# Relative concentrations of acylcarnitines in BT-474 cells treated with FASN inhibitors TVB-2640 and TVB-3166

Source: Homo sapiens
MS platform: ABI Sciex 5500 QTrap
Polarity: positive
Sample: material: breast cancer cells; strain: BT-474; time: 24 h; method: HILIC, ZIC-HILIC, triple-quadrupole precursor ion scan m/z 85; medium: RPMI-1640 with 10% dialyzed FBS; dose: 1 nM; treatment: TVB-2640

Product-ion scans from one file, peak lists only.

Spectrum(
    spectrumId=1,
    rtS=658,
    x=[190.1,190.0,373.2,189.2,190.5,199.6,208.0,210.9,234.3,189.5,201.8,202.7,204.1,208.2,208.4,212.1,213.9,234.5],
    intensity=[100.0,85.7,57.1,42.8,42.8,42.8,42.8,42.8,42.8,28.6,28.6,28.6,28.6,28.6,28.6,28.6,28.6,28.6]
)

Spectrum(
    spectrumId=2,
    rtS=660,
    x=[189.9,339.1,190.2,281.0,185.3,190.5,190.7,228.0,230.2,260.5,312.0,186.9,188.9,189.2,189.4,196.8,200.8,203.4],
    intensity=[100.0,50.0,40.0,40.0,30.0,30.0,30.0,30.0,30.0,30.0,30.0,20.0,20.0,20.0,20.0,20.0,20.0,20.0]
)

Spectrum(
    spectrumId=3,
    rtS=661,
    x=[190.2,189.8,202.2,190.0,355.4,191.4,207.8,227.9,254.7,296.8,419.5,188.3,189.1,197.4,202.5,203.3,208.2,208.4],
    intensity=[100.0,71.4,71.4,57.1,57.1,42.8,42.8,42.8,42.8,42.8,42.8,28.6,28.6,28.6,28.6,28.6,28.6,28.6]
)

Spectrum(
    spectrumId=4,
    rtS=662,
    x=[190.2,190.4,189.9,292.0,356.0,208.4,216.5,282.0,188.9,190.9,191.3,192.3,211.9,216.9,217.2,229.0,232.1,234.1],
    intensity=[100.0,88.9,77.8,55.6,44.4,33.3,33.3,33.3,22.2,22.2,22.2,22.2,22.2,22.2,22.2,22.2,22.2,22.2]
)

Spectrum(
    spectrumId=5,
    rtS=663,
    x=[188.9,189.4,185.5,219.9,208.1,293.4,419.5,190.3,190.4,193.9,196.1,201.0,208.3,209.3,210.9,211.2,221.9,252.9],
    intensity=[100.0,50.0,33.3,33.3,25.0,25.0,25.0,16.7,16.7,16.7,16.7,16.7,16.7,16.7,16.7,16.7,16.7,16.7]
)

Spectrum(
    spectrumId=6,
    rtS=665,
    x=[189.0,190.2,190.5,207.9,210.1,217.0,228.1,241.8,245.2,376.6,185.5,189.4,190.0,216.6,219.6,225.0,286.2,305.5],
    intensity=[100.0,57.1,42.8,42.8,42.8,42.8,42.8,42.8,42.8,42.8,28.6,28.6,28.6,28.6,28.6,28.6,28.6,28.6]
)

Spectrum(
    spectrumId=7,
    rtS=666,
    x=[190.2,208.1,190.0,190.4,202.1,212.2,309.4,189.8,206.5,208.4,216.6,225.2,187.4,193.3,208.7,216.9,217.7,228.2],
    intensity=[100.0,100.0,80.0,80.0,80.0,80.0,80.0,60.0,60.0,60.0,60.0,60.0,40.0,40.0,40.0,40.0,40.0,40.0]
)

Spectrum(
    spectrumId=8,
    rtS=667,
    x=[190.1,231.0,208.3,189.2,190.4,243.6,384.6,188.9,200.1,202.1,203.5,207.9,225.2,227.1,233.0,263.2,272.5,289.3],
    intensity=[100.0,55.6,44.4,33.3,33.3,33.3,33.3,22.2,22.2,22.2,22.2,22.2,22.2,22.2,22.2,22.2,22.2,22.2]
)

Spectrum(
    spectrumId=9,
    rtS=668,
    x=[227.1,189.9,190.3,210.7,305.0,316.1,343.0,189.2,202.0,208.5,208.7,211.0,211.3,213.0,215.3,217.9,225.0,227.3],
    intensity=[100.0,75.0,75.0,75.0,75.0,75.0,75.0,50.0,50.0,50.0,50.0,50.0,50.0,50.0,50.0,50.0,50.0,50.0]
)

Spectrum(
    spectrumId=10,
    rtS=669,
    x=[190.4,190.1,204.8,211.0,239.3,271.5,304.2,189.1,189.9,190.6,202.1,208.1,208.9,217.4,267.1,284.4,294.0,359.7],
    intensity=[100.0,66.7,50.0,50.0,50.0,50.0,50.0,33.3,33.3,33.3,33.3,33.3,33.3,33.3,33.3,33.3,33.3,33.3]
)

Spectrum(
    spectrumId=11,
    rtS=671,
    x=[190.1,374.4,227.2,303.4,185.2,198.3,201.3,203.2,211.3,213.4,221.4,228.1,253.2,302.4,311.9,331.0,348.2,185.5],
    intensity=[100.0,80.0,60.0,60.0,40.0,40.0,40.0,40.0,40.0,40.0,40.0,40.0,40.0,40.0,40.0,40.0,40.0,20.0]
)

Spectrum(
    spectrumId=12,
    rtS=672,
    x=[188.9,188.0,206.0,208.1,242.2,248.1,252.3,288.1,408.4,189.6,216.6,217.9,227.5,241.4,242.4,253.1,253.3,261.0],
    intensity=[100.0,45.5,36.4,27.3,27.3,27.3,27.3,27.3,27.3,18.2,18.2,18.2,18.2,18.2,18.2,18.2,18.2,18.2]
)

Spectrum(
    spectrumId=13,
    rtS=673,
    x=[190.3,190.1,240.1,247.1,378.5,196.1,208.2,208.4,227.9,242.9,269.2,286.9,300.4,303.8,314.4,331.3,357.2,381.2],
    intensity=[100.0,75.0,75.0,75.0,75.0,50.0,50.0,50.0,50.0,50.0,50.0,50.0,50.0,50.0,50.0,50.0,50.0,50.0]
)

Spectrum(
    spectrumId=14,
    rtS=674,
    x=[216.9,190.0,356.7,208.3,216.7,228.0,241.4,295.1,186.2,187.4,189.3,190.2,190.5,205.0,209.4,230.3,246.3,255.2],
    intensity=[100.0,42.8,28.6,21.4,21.4,21.4,21.4,21.4,14.3,14.3,14.3,14.3,14.3,14.3,14.3,14.3,14.3,14.3]
)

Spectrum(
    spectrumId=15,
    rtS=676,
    x=[259.5,280.6,208.5,256.3,297.1,320.9,186.1,188.5,189.9,190.3,198.2,200.0,210.3,227.4,228.3,246.1,254.0,371.9],
    intensity=[100.0,100.0,75.0,75.0,75.0,75.0,50.0,50.0,50.0,50.0,50.0,50.0,50.0,50.0,50.0,50.0,50.0,50.0]
)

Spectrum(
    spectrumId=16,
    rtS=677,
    x=[190.6,246.3,186.0,202.3,210.9,316.1,328.3,190.9,194.0,200.1,213.3,216.6,217.6,219.2,219.6,223.7,226.2,243.1],
    intensity=[100.0,100.0,75.0,75.0,75.0,75.0,75.0,50.0,50.0,50.0,50.0,50.0,50.0,50.0,50.0,50.0,50.0,50.0]
)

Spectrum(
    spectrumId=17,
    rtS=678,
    x=[246.2,190.2,208.1,280.4,282.2,282.4,287.3,185.5,186.3,188.1,189.3,189.5,190.0,196.4,201.1,202.2,207.8,211.2],
    intensity=[100.0,71.4,42.8,42.8,42.8,42.8,42.8,28.6,28.6,28.6,28.6,28.6,28.6,28.6,28.6,28.6,28.6,28.6]
)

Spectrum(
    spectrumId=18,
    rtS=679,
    x=[211.1,246.3,280.5,187.2,189.1,208.1,225.3,245.7,246.0,292.5,190.4,195.4,212.6,212.9,213.3,213.9,217.1,217.8],
    intensity=[100.0,83.3,66.7,50.0,50.0,50.0,50.0,50.0,50.0,50.0,33.3,33.3,33.3,33.3,33.3,33.3,33.3,33.3]
)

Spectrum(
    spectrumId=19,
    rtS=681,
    x=[208.2,246.1,287.3,194.4,208.0,399.8,190.2,192.1,207.9,246.5,288.2,288.5,290.0,322.3,332.3,335.4,340.5,186.3],
    intensity=[100.0,85.7,57.1,42.8,42.8,42.8,28.6,28.6,28.6,28.6,28.6,28.6,28.6,28.6,28.6,28.6,28.6,14.3]
)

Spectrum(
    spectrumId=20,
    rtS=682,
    x=[246.3,247.2,199.4,228.4,281.3,194.2,211.0,185.1,187.0,187.4,202.1,210.9,230.1,246.6,247.5,255.3,280.3,304.5],
    intensity=[100.0,40.0,26.7,26.7,26.7,20.0,20.0,13.3,13.3,13.3,13.3,13.3,13.3,13.3,13.3,13.3,13.3,13.3]
)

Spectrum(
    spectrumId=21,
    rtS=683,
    x=[202.6,398.7,208.4,210.9,247.0,251.9,419.4,187.5,187.7,190.6,202.1,209.0,211.4,232.1,246.1,246.5,246.8,248.2],
    intensity=[100.0,100.0,75.0,75.0,75.0,75.0,75.0,50.0,50.0,50.0,50.0,50.0,50.0,50.0,50.0,50.0,50.0,50.0]
)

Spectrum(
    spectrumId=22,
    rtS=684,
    x=[246.4,234.0,202.8,208.2,210.9,246.0,202.2,203.3,216.8,220.2,228.0,231.3,247.5,251.8,282.2,285.2,290.2,299.5],
    intensity=[100.0,71.4,57.1,57.1,57.1,42.8,28.6,28.6,28.6,28.6,28.6,28.6,28.6,28.6,28.6,28.6,28.6,28.6]
)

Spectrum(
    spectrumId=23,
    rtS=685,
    x=[245.8,246.4,246.0,185.4,207.7,246.6,332.1,371.4,187.9,190.5,200.4,230.3,243.8,247.4,257.0,261.1,271.8,341.1],
    intensity=[100.0,85.7,57.1,42.8,42.8,42.8,42.8,42.8,28.6,28.6,28.6,28.6,28.6,28.6,28.6,28.6,28.6,28.6]
)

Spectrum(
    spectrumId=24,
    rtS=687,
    x=[246.3,245.8,246.6,188.3,199.4,204.2,226.2,245.1,299.4,328.7,417.8,186.9,190.2,202.1,210.8,225.4,227.2,231.1],
    intensity=[100.0,36.4,36.4,27.3,27.3,27.3,27.3,27.3,27.3,27.3,27.3,18.2,18.2,18.2,18.2,18.2,18.2,18.2]
)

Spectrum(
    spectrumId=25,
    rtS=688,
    x=[246.1,245.9,211.5,185.9,190.1,247.0,186.5,189.4,197.4,208.0,208.3,213.2,216.9,218.9,226.9,228.3,232.0,246.6],
    intensity=[100.0,75.0,62.5,37.5,37.5,37.5,25.0,25.0,25.0,25.0,25.0,25.0,25.0,25.0,25.0,25.0,25.0,25.0]
)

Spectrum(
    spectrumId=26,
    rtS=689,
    x=[246.3,246.5,211.5,217.5,246.1,251.9,253.2,380.1,189.3,190.3,201.3,209.1,211.1,216.6,216.8,219.0,219.4,222.3],
    intensity=[100.0,83.3,50.0,50.0,50.0,50.0,50.0,50.0,33.3,33.3,33.3,33.3,33.3,33.3,33.3,33.3,33.3,33.3]
)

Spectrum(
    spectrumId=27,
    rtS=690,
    x=[246.2,318.0,247.2,342.2,190.3,245.7,246.0,310.7,326.6,356.5,399.4,400.8,412.5,185.0,200.1,207.8,216.1,218.0],
    intensity=[100.0,100.0,80.0,80.0,60.0,60.0,60.0,60.0,60.0,60.0,60.0,60.0,60.0,40.0,40.0,40.0,40.0,40.0]
)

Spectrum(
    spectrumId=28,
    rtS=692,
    x=[246.4,205.9,208.2,245.9,246.9,308.9,313.0,419.4,187.8,190.2,195.1,201.2,204.3,210.8,211.0,212.8,228.3,228.8],
    intensity=[100.0,60.0,60.0,60.0,60.0,60.0,60.0,60.0,40.0,40.0,40.0,40.0,40.0,40.0,40.0,40.0,40.0,40.0]
)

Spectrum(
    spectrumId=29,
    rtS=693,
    x=[208.1,221.0,245.9,246.3,246.5,188.0,211.7,215.4,364.5,185.3,189.3,190.2,190.6,198.2,202.1,202.4,207.8,210.7],
    intensity=[100.0,80.0,80.0,80.0,80.0,60.0,60.0,60.0,60.0,40.0,40.0,40.0,40.0,40.0,40.0,40.0,40.0,40.0]
)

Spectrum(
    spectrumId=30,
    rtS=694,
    x=[208.3,246.2,186.5,193.1,207.9,246.6,185.9,203.1,214.2,216.3,234.3,245.9,252.0,269.0,275.6,280.0,288.6,300.2],
    intensity=[100.0,100.0,75.0,75.0,75.0,75.0,50.0,50.0,50.0,50.0,50.0,50.0,50.0,50.0,50.0,50.0,50.0,50.0]
)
